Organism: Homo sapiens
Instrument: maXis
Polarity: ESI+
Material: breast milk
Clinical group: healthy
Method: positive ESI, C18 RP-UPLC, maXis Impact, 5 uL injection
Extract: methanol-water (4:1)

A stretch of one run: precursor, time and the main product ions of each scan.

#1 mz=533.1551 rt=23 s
182.0328 17
191.0378 40
200.0432 22
242.0541 6
261.0294 7
263.0596 25
272.0643 36
279.0381 9
281.0715 20
321.0482 15
332.0846 5
344.0844 15
353.0921 46
354.0944 7
362.0971 100
363.0620 6
363.1009 5
381.0673 6

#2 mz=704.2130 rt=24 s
145.0494 5
163.0596 15
272.0649 3
281.0697 3
325.1135 6
343.1248 2
353.0904 4
362.0964 35
363.0991 3
365.1054 100
366.1094 6

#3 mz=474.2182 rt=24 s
86.0958 13
91.0406 3
98.9779 3
116.0376 3
127.0383 3
132.1014 100
134.0463 2
134.0779 3
145.0469 5
146.0523 2
163.0605 10
344.0788 2
365.1079 2

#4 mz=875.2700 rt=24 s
353.0939 4
362.0963 100
363.0990 7
533.1539 12
533.6544 5

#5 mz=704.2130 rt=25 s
145.0489 5
163.0599 15
272.0636 3
281.0702 3
325.1126 6
343.1245 2
353.0926 6
362.0966 39
363.0980 3
365.1051 100
366.1091 7

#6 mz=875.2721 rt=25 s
353.0910 5
362.0964 100
363.0989 7
364.0948 2
533.1539 10
533.6556 4

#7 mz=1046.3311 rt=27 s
163.0585 4
325.1150 6
326.1154 2
343.1297 3
362.0964 100
363.0991 10
364.0959 3
365.1047 15
533.1553 50
533.6561 18
534.1569 5
535.1516 2

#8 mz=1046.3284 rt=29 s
163.0597 4
325.1128 5
343.1248 3
353.0886 2
362.0968 100
363.0976 8
364.0968 3
365.1060 12
533.1545 49
533.6580 16
534.1563 7

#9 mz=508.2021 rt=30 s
119.0050 3
120.0804 100
121.0840 8
131.0488 6
132.0527 4
138.0538 3
145.0511 6
149.0649 4
163.0640 4
166.0862 65
167.0875 6
204.0882 5
204.9805 4
263.0603 3
264.0641 3
279.0407 3
331.0990 3
365.1078 19

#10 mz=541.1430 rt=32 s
163.0614 9
190.0209 7
199.0264 7
216.9790 8
261.0379 6
277.0007 100
278.0121 6
279.0088 8
289.0020 12
295.0114 10
307.0167 6
321.0513 10
337.0287 16
349.0194 11
379.0458 13
397.0450 20
398.0436 9
399.0371 7

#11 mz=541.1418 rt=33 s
97.0279 12
127.0392 13
145.0475 19
163.0611 23
174.9669 12
198.9659 12
233.9800 17
234.9881 12
271.0415 12
277.0011 100
279.0424 15
288.9964 12
337.0206 36
361.0829 16
379.0374 27
381.0354 18
397.0466 55
398.0461 18

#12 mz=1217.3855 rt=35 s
163.0611 6
204.0894 3
325.1136 9
343.1241 9
360.1448 4
362.0968 100
363.1005 10
365.1043 12
366.1443 6
381.0804 3
533.1547 98
533.6566 30
534.1602 12
534.6677 4
536.1559 3
704.2094 7
704.7064 11
876.2943 10

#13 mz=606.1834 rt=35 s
182.0389 8
191.0369 34
200.0415 12
263.0618 16
264.0623 14
272.0663 41
273.0670 8
279.0390 13
281.0677 24
321.0515 11
324.0526 7
332.0816 7
344.0828 16
353.0906 38
362.0973 100
363.0943 13
365.1001 13
435.1297 45

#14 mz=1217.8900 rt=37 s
145.0467 2
163.0620 4
325.1122 6
343.1234 8
360.1479 3
362.0960 100
363.1030 4
365.1062 10
366.1356 4
533.1539 72
533.6562 34
534.1556 10
534.6613 4
535.1483 3
704.2127 13
704.7117 5
705.2114 4
876.2919 5

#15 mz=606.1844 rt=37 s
115.0418 7
182.0317 18
191.0361 21
201.0024 9
255.0596 7
256.0630 7
264.0706 14
272.0638 25
274.0620 9
278.8976 7
282.0689 9
344.0822 8
353.0915 24
362.0971 100
363.1104 17
365.1216 9
435.1237 21
436.1333 8

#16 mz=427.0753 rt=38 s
158.9966 12
161.0143 9
170.9961 18
177.0068 18
179.0216 13
189.0208 10
200.0445 7
201.0061 8
203.0192 8
207.0146 9
219.0221 28
237.0310 22
255.0424 7
261.0285 51
279.0392 100
281.0855 6
297.0527 7
307.0319 10

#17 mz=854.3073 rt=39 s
138.0541 5
144.0621 2
163.0555 3
164.0680 3
168.0668 11
186.0764 12
204.0865 54
205.0892 3
258.1154 3
269.0096 3
279.0381 2
365.1069 7
366.1419 19
367.1465 3
508.6604 3
511.1637 100
512.1713 27
513.1710 7

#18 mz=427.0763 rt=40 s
124.9911 12
143.0010 12
158.9969 16
170.9942 8
179.0204 13
185.0101 21
189.0069 10
191.0343 13
201.0049 20
207.0199 8
219.0175 11
231.0158 7
255.0410 10
261.0283 49
263.0621 7
279.0396 100
297.0453 8
321.0522 11

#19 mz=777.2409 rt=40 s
191.0367 12
252.9882 6
261.0264 6
264.0722 9
267.0527 7
272.0693 10
305.9934 8
353.0854 19
353.1158 8
354.0958 9
362.0953 79
365.1046 8
375.0515 7
397.0497 25
398.0567 6
433.0189 25
435.0237 10
435.1234 100

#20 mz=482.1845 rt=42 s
96.0807 5
140.0682 100
141.0711 10
154.9819 4
163.0565 5
175.0203 5
187.0208 11
190.9560 6
207.0235 13
215.7530 6
225.0268 6
245.0531 4
261.0217 8
279.0374 10
301.0491 4
321.0475 7
353.0807 5
362.0972 5

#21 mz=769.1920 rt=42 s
255.0267 7
261.0273 17
279.0378 41
321.0459 31
322.0500 12
329.0380 6
333.0468 6
365.1032 26
381.0734 8
393.0739 8
399.0707 6
427.0742 44
428.0821 18
483.1013 100
484.1005 24
543.1076 8
603.1431 33
622.0310 18

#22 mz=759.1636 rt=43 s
261.0229 33
279.0369 28
310.0095 8
321.0514 72
365.1067 21
393.0816 10
417.0479 27
419.0528 10
435.0585 61
435.1233 10
436.0593 10
437.0547 10
483.1029 100
484.1111 9
543.1199 9
603.1435 42
604.1321 13
723.1954 8

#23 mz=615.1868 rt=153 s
301.0719 18
337.1046 100
338.1123 12
358.4091 2
466.5196 2
556.2766 3

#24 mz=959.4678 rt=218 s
171.1170 3
183.1479 24
189.1221 3
211.1446 17
286.1762 100
287.1794 12
302.1732 2
385.2470 6
651.6583 2
729.3527 2
787.6260 4
788.6248 2
809.8740 3
825.8757 2
830.6307 3
858.4028 4
858.9016 5
859.4073 3

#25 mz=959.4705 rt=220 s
172.0702 7
183.1503 34
183.1840 5
211.1462 30
212.1469 10
240.1006 5
286.1775 100
287.1869 14
337.0989 10
509.8748 6
516.7092 6
673.3175 5
700.1661 7
826.3724 6
844.9177 5
858.6621 5
858.9156 10
859.3793 10

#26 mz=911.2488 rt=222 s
84.0831 9
120.0822 16
173.0921 8
183.1504 32
201.0789 8
211.1429 27
212.1520 8
233.1668 26
261.1550 9
286.1764 100
287.1788 25
385.2424 9
572.3068 7
743.2104 8
797.1584 10
799.3730 8
812.3905 7
858.4049 7

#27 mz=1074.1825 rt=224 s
183.1481 22
211.1430 32
284.1634 6
286.1756 100
287.1790 15
385.2477 7
775.3289 8
807.0078 6
845.7083 9
856.3935 6
896.0527 5
902.4064 11
902.7435 9
940.0936 8
940.4224 6
946.1089 8
979.8005 6
989.4406 5

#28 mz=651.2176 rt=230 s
157.1310 7
239.0470 8
269.1128 7
278.9228 6
333.0669 5
334.0752 10
337.1032 100
338.1091 25
339.1124 9
340.9906 6
365.0979 8
389.0463 6
450.8922 6
490.9195 10
519.3531 6
521.9868 6
552.0396 7
607.0991 6

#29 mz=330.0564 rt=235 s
105.0345 27
149.0599 100
155.0350 6
172.0600 5
190.9620 6
200.9667 6
201.0321 7
210.0477 6
219.0666 6
220.0475 5
220.8832 5
235.9377 6
236.9584 5
247.0827 13
251.2929 6
268.9449 5
280.9076 7
310.9118 6

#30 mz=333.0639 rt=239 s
105.0326 47
149.0598 100
150.0617 7
150.0954 6
163.0032 5
210.9056 5
212.0587 5
226.9272 5
227.1217 6
232.8966 6
232.9166 6
242.9413 6
247.0870 5
251.0957 5
259.0304 6
319.1889 7
329.2115 5
331.2153 16

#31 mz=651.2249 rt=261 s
281.0146 6
331.0358 8
337.1067 100
338.1126 14
344.2066 6
372.9059 8
379.1273 6
400.0078 6
405.4583 8
408.9021 6
423.0522 6
429.1324 11
457.4709 7
477.2644 7
488.9155 8
498.5063 8
504.8405 7
603.0504 6

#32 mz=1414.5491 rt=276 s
183.1479 100
184.1512 27
185.1647 56
211.1447 58
213.1587 61
226.1164 44
310.2140 71
311.2143 32
354.1750 27
395.3046 37
423.2974 60
453.2441 40
552.3177 29
785.4382 19
863.4770 18
1361.2743 21
1361.5177 20
1414.5540 97

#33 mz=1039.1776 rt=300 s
136.0767 20
183.1486 48
198.1241 26
211.1438 42
217.1352 15
226.1189 100
227.1205 19
233.1275 15
268.1641 20
323.1703 21
340.1660 18
354.1752 25
410.2391 18
436.2542 26
453.2479 18
624.3691 17
716.3589 14
889.5403 14

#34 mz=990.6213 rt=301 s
110.0698 16
183.1473 55
198.1240 24
211.1440 48
217.1339 14
226.1188 100
227.1213 14
323.1701 25
327.1670 23
354.1780 22
408.2578 13
426.2339 13
436.2574 26
453.2418 20
507.2211 17
511.2866 13
624.3660 17
640.3792 15

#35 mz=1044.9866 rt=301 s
115.0871 15
183.1486 67
198.1241 24
211.1441 47
217.1338 15
226.1173 100
227.1196 15
309.1573 17
323.1714 23
340.1649 22
354.1770 18
410.2380 25
436.2562 30
453.2433 24
511.2863 17
624.3683 18
629.3259 16
716.3554 16

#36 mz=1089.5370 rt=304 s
115.0872 14
169.0971 23
183.1483 45
198.1245 18
211.1430 39
226.1183 100
226.1511 16
227.1169 20
245.1294 15
268.1653 19
323.1735 26
354.1722 18
367.2335 14
410.2365 25
436.2524 30
453.2468 21
566.3286 14
697.3730 14

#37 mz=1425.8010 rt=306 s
110.0697 22
183.1514 43
211.1440 23
226.1182 100
257.1259 21
260.1077 22
323.1703 43
327.1650 28
339.2009 33
408.2565 22
422.2340 24
436.2558 74
470.2419 25
511.2849 31
598.3029 29
624.3717 62
640.8839 21
1189.9307 27

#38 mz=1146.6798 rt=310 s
169.1304 23
183.1506 44
198.1230 19
203.1195 24
205.1203 15
211.1437 41
226.1180 100
323.1712 34
327.1658 15
354.1805 23
436.2550 42
453.2418 20
552.3160 16
624.3719 29
697.3660 15
862.4913 20
947.5309 17
1059.6244 17

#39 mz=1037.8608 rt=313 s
129.1033 15
169.0945 18
183.1473 31
184.1525 17
198.1234 25
211.1436 35
226.1166 100
227.1087 15
233.1274 16
268.1636 21
282.1820 18
318.1440 17
323.1650 19
340.1596 18
436.2580 17
453.2486 24
572.3157 16
663.4091 14

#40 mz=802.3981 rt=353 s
133.0959 4
134.0590 4
152.0686 8
220.0372 35
221.0489 6
250.0490 6
277.0196 4
337.2725 100
337.3487 4
338.2765 15
339.2812 6
393.1494 4
445.4521 4
556.3029 9
687.0350 4
699.3542 4
722.9600 4
785.3751 4

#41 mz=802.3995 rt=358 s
122.0602 6
152.0697 14
153.0721 7
188.0911 12
220.0357 13
337.2743 100
338.2773 15
478.2968 7
538.2906 21
539.2953 7
556.3030 75
557.3074 28
558.3150 7
586.3114 14
587.3167 8
604.3276 12
605.3261 9
802.3892 7

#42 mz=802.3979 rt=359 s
140.0682 10
152.0713 19
170.0793 4
183.1494 4
188.0916 7
220.0340 11
250.0532 4
294.0723 8
337.2727 100
338.2774 22
538.2925 23
539.2978 8
556.3018 78
557.3069 28
586.3138 13
587.3231 4
604.3202 6
766.3729 7

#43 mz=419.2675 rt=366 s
211.1014 12
229.1116 17
247.1223 57
248.1260 6
265.1316 100
266.1341 10
267.1313 2
283.1423 12
288.1441 2
401.2635 2
419.2676 3

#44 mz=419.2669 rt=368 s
211.0991 15
212.1045 4
229.1122 21
230.1154 3
247.1209 76
248.1238 4
265.1317 100
266.1359 11
267.1371 5
283.1433 14
284.1440 2

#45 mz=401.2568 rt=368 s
149.0595 5
211.1022 16
212.0171 4
229.0724 6
229.1104 14
230.1096 4
247.1209 48
247.1754 5
248.1272 10
249.1536 19
265.0954 4
265.1318 100
266.1335 8
283.1403 10
287.0255 4
315.1067 4
359.2488 5
379.8441 4

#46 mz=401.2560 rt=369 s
105.0309 5
167.9744 6
211.0919 9
219.0919 5
229.1072 12
247.1202 48
248.1219 5
249.1327 5
249.1587 5
265.1296 100
266.1343 18
267.1320 7
283.1401 6
288.1392 5
338.0634 6
377.0849 7
399.0898 5
399.3069 8

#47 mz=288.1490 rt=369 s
135.0102 4
146.0602 4
154.9342 4
170.0208 4
182.9217 3
188.9139 4
192.9933 4
200.0252 4
211.1029 11
229.1121 21
247.1198 29
248.1263 5
249.1552 6
257.0483 4
261.0815 4
265.1317 100
266.1356 12
283.1466 5

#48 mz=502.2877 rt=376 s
93.0712 6
135.1177 11
195.0048 18
263.2382 7
275.0396 6
311.1909 7
337.2759 23
338.2759 14
359.2544 9
361.2725 7
365.1390 6
383.4489 6
394.3003 7
439.2287 7
457.2330 100
458.2325 34
459.2390 14
500.2784 6

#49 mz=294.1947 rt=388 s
95.0840 10
98.9739 5
112.0283 6
112.9904 9
116.9872 7
131.0008 41
149.0119 36
153.0022 4
167.0217 36
185.0339 5
223.0494 12
239.1332 28
257.1409 32
257.2140 8
258.1447 4
271.0941 5
275.1540 100
276.1569 19

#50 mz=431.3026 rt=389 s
112.0284 20
131.0014 39
149.0118 47
167.0228 77
183.1734 11
203.1118 35
223.0487 99
239.1307 24
257.1422 38
257.2109 17
275.1541 100
276.1550 13
293.1609 67
294.1934 68
331.1794 80
332.1811 19
349.1893 95
350.1901 25

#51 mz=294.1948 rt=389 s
95.0864 7
98.9733 6
100.9928 5
109.0989 7
112.9885 5
131.0024 36
149.0125 34
167.0224 44
223.0579 8
239.1329 26
240.1304 5
257.1443 16
257.2112 8
258.1445 5
273.1271 5
275.1531 100
276.1560 6
279.1447 4

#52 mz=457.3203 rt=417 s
239.1329 14
240.1358 2
257.1430 21
258.1454 3
275.1530 100
276.1563 9
277.1511 2
277.1859 5
293.1629 45
294.1665 5
311.1747 4

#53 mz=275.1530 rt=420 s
104.9901 1
110.9762 1
129.0231 1
129.0728 1
138.9888 1
149.0221 1
163.0413 2
177.0646 1
193.0824 3
197.0817 1
211.0581 1
233.0268 1
239.1318 21
240.1378 2
257.1440 26
258.1498 2
266.0839 1
275.1525 100

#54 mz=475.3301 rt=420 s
239.1303 12
257.1430 25
258.1462 2
275.1530 100
276.1554 13
293.1636 36
294.1685 6
295.1706 3
311.1732 6
457.3286 3
475.3322 4

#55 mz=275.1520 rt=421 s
97.1079 2
106.0878 1
117.0228 1
133.0168 1
141.0257 1
146.9963 1
149.0049 1
158.0214 1
173.0804 1
187.0616 1
239.1322 21
240.1360 2
257.1432 30
258.1582 2
259.1502 2
259.1742 2
273.1418 1
275.1536 100

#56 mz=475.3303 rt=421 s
141.0256 2
179.9793 2
239.1342 16
257.1426 26
258.1461 3
275.1046 3
275.1519 100
276.1552 11
277.1575 3
293.1636 44
294.1714 5
295.1613 4
311.1764 9
318.9825 4
363.1762 3
439.3107 3
457.3177 2

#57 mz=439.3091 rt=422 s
201.1853 5
214.9624 3
218.9784 3
219.1734 4
219.2328 3
237.0476 3
239.1314 12
257.1454 23
275.1545 100
275.2706 3
276.1559 18
286.7886 3
291.1362 4
293.1626 46
294.1809 5
344.9655 3
377.0676 3
380.2462 3

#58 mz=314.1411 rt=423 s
105.0341 20
123.1193 7
130.9980 5
149.0586 27
150.0677 5
150.9731 5
235.1261 5
239.1336 34
251.0696 13
253.0850 7
257.1433 34
258.1459 5
271.0994 8
275.1521 100
276.1546 16
279.1516 8
293.1646 56
311.1813 8

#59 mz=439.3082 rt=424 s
153.0141 3
196.9103 3
239.1311 8
240.1331 4
257.1410 23
258.1367 4
259.1386 4
269.0406 3
275.1154 4
275.1528 100
276.1607 13
293.1626 41
294.1660 4
307.1596 4
311.1861 7
318.0051 3
370.0676 3
372.1979 3

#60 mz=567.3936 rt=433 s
229.0526 4
265.1476 12
267.1636 11
283.1563 13
285.1733 39
286.1754 7
301.1682 45
302.1709 13
303.1850 100
304.1899 8
319.2533 4
321.1934 27
325.2344 7
329.1989 4
343.2129 4
357.2012 7
422.8177 4
567.3920 27

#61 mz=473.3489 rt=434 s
112.0293 21
130.9998 19
149.0121 13
167.0237 37
217.1259 45
223.0489 69
267.1622 17
285.1749 30
285.2439 17
303.1848 100
304.1904 25
321.1933 22
322.2238 39
322.7281 9
341.2029 15
359.2101 62
377.2213 49
378.2288 11

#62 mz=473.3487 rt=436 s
112.0293 32
112.9909 8
149.0114 18
167.0226 31
185.0297 8
217.1266 13
223.0479 62
267.1644 17
285.1712 21
285.2411 9
303.1837 100
321.1916 28
322.2268 35
322.7281 10
359.2075 51
360.2150 9
377.2211 30
473.3430 29

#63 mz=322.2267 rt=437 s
95.0851 6
109.1237 7
112.0269 9
123.1191 9
131.0025 25
149.0108 13
153.1296 6
157.0147 6
167.0196 23
223.0484 21
267.1658 18
275.1581 7
285.1724 34
285.2425 9
286.1751 6
301.1656 7
303.1826 100
304.1894 17

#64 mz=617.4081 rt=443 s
105.0688 6
148.0502 5
184.0825 5
315.1625 100
316.1647 26
317.1648 5
318.9937 6
333.1772 63
334.1733 24
335.1924 5
337.1050 6
361.2199 6
393.9732 6
455.9815 8
477.9873 5
540.0035 19
602.0266 5
617.3989 8

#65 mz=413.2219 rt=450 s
124.0611 5
149.0154 9
156.9074 4
167.0198 4
168.9814 5
192.9885 5
195.0235 5
253.0457 5
265.2759 4
293.1785 30
311.1919 100
312.1939 22
313.1081 5
329.1987 76
331.2026 5
347.1797 5
359.1743 5
411.3027 5

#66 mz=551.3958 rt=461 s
134.9938 7
147.1161 8
149.0114 26
167.0223 49
185.0318 8
197.1208 35
206.1253 22
243.1484 14
263.2494 7
319.1948 77
320.2027 9
337.2053 100
341.1953 9
355.2159 38
374.2583 72
374.7597 46
375.2560 8
393.2237 16

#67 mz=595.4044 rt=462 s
301.2021 4
317.1797 67
318.1829 11
335.1891 100
336.1925 19
337.1965 3
353.1994 3

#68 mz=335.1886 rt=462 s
130.9993 11
140.9842 12
149.0603 11
151.0076 12
165.0025 13
166.9994 17
169.0136 11
170.9924 14
174.9894 22
175.0245 11
184.9831 10
189.0066 17
197.0130 12
297.1383 11
317.1790 94
318.1837 28
333.1461 15
335.1906 100

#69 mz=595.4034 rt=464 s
301.1996 3
317.1783 77
318.1835 13
319.1838 2
335.1891 100
336.1934 21
337.1886 4
353.2015 4

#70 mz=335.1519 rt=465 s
140.9880 21
142.9978 16
156.9775 13
166.9986 16
167.0169 16
167.0427 14
174.9902 30
176.9844 24
178.9790 15
179.0199 13
185.0085 18
189.0035 25
203.0233 16
225.0378 14
317.1761 100
318.1811 16
319.1968 14
331.1346 16

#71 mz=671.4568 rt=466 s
317.1787 86
318.1829 15
319.1938 21
335.1879 100
336.1924 15
337.2038 73
338.2035 9
339.1817 5
341.1706 4
353.2010 6
355.2188 10
356.2270 4
364.2473 3
367.1992 4
369.2090 7
377.2584 3
393.2339 16
671.4572 13

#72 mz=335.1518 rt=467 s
105.0354 16
122.9738 9
130.9998 10
140.9843 20
150.0628 11
151.0058 12
157.0119 13
169.0127 15
170.9946 14
174.9862 22
177.0178 10
185.0107 11
201.0022 14
209.0117 13
211.0288 11
241.0627 10
317.1783 100
318.1868 17

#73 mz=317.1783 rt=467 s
105.0346 27
106.0334 17
128.9851 9
149.0633 6
161.0089 9
165.0052 10
169.0502 10
171.0277 7
172.0983 9
179.0228 8
189.0439 10
218.8711 6
219.1138 7
242.0359 6
275.1144 7
281.1519 6
297.1310 6
317.1797 100

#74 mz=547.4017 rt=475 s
193.0741 3
293.1779 35
294.1847 3
311.1885 85
312.1913 13
313.1966 3
329.2003 100
330.2043 10
331.2101 6
347.2067 3
